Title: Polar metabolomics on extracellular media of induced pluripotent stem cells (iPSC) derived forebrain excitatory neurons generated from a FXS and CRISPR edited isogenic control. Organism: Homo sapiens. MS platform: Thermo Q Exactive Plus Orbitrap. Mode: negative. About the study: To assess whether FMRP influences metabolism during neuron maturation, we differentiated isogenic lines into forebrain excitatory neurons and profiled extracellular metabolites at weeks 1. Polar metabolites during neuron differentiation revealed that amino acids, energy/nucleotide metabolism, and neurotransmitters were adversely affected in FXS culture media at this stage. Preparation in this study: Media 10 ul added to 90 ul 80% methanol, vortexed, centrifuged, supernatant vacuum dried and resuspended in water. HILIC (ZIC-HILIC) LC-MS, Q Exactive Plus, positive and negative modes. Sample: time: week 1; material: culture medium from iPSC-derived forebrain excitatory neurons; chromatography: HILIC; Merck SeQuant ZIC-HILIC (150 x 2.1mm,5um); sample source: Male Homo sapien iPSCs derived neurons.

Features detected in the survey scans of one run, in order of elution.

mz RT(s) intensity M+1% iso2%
176.057 805 6.0e4 - -
118.004 805 5.3e4 - -
104.024 805 5.3e4 - -
117.045 805 5.3e4 - -
146.046 805 5.1e4 - -
94.040 805 4.9e4 - -
141.030 805 4.0e4 - -
220.084 805 3.9e4 - -
201.089 805 3.9e4 - -
115.029 805 3.9e4 - -
144.019 805 3.5e4 - -
115.014 805 3.3e4 - -
229.073 805 3.3e4 - -
123.038 805 3.3e4 - -
163.050 805 3.2e4 - -
222.078 805 3.1e4 - -
127.014 805 3.1e4 - -
79.029 805 3.1e4 - -
227.105 807 2.8e4 - -
107.933 808 6.0e4 - -
72.008 808 3.7e4 - -
170.081 808 2.9e4 - -
125.899 814 3.9e4 - -
151.039 814 3.5e4 - -
132.039 814 3.0e4 - -
75.993 814 3.0e4 - -
153.030 816 4.0e4 - -
107.037 816 3.8e4 - -
207.088 816 3.2e4 - -
178.073 816 3.0e4 - -
159.893 816 3.0e4 - -
74.992 817 1.7e5 - -
117.020 821 9.4e4 - -
182.046 821 4.6e4 - -
79.029 821 4.4e4 - -
188.093 821 4.1e4 - -
147.055 821 4.0e4 - -
186.067 821 3.9e4 - -
112.050 821 3.3e4 - -
206.046 821 3.2e4 - -
119.035 821 3.2e4 - -
149.082 821 3.1e4 - -
213.186 823 4.7e4 - -
108.032 823 3.1e4 - -
112.936 824 3.5e4 - -
136.039 824 3.3e4 - -
126.019 826 3.7e4 - -
220.101 826 3.4e4 - -
172.070 826 3.3e4 - -
222.078 826 3.3e4 - -
178.902 826 3.2e4 - -
227.106 826 3.1e4 - -
281.116 826 3.0e4 - -
187.073 826 3.0e4 - -
249.089 826 2.9e4 - -
135.050 826 2.8e4 - -
125.899 827 3.6e4 - -
158.943 829 4.0e4 - -
220.084 829 3.9e4 - -
185.118 829 3.0e4 - -
94.003 830 1.6e5 - -
117.019 830 1.5e5 - -
135.019 830 6.0e4 - -
118.003 830 5.8e4 - -
104.024 830 5.4e4 - -
170.046 830 5.2e4 - -
94.040 830 5.2e4 - -
84.019 830 4.8e4 - -
123.030 830 4.6e4 - -
107.037 830 4.5e4 - -
212.057 830 4.1e4 - -
206.068 830 4.0e4 - -
189.041 830 3.9e4 - -
192.077 830 3.6e4 - -
158.054 830 3.5e4 - -
119.035 830 3.3e4 - -
188.939 830 3.1e4 - -
122.071 830 3.0e4 - -
207.088 830 3.0e4 - -
90.026 830 3.0e4 - -
98.023 831 2.3e5 - -
141.030 831 4.0e4 - -
192.919 831 3.7e4 - -
115.014 831 3.4e4 - -
75.993 833 3.1e4 - -
77.968 833 2.9e4 - -
110.071 834 3.4e4 - -
258.892 834 2.9e4 - -
125.899 834 2.9e4 - -
117.019 836 9.1e4 - -
188.093 836 4.3e4 - -
163.039 836 3.0e4 - -
96.959 839 3.0e4 - -
117.020 840 7.6e4 - -
146.046 840 4.8e4 - -
144.019 840 4.0e4 - -
155.045 840 3.0e4 - -
189.041 842 4.3e4 - -
108.032 842 3.4e4 - -
134.071 843 7.4e4 - -
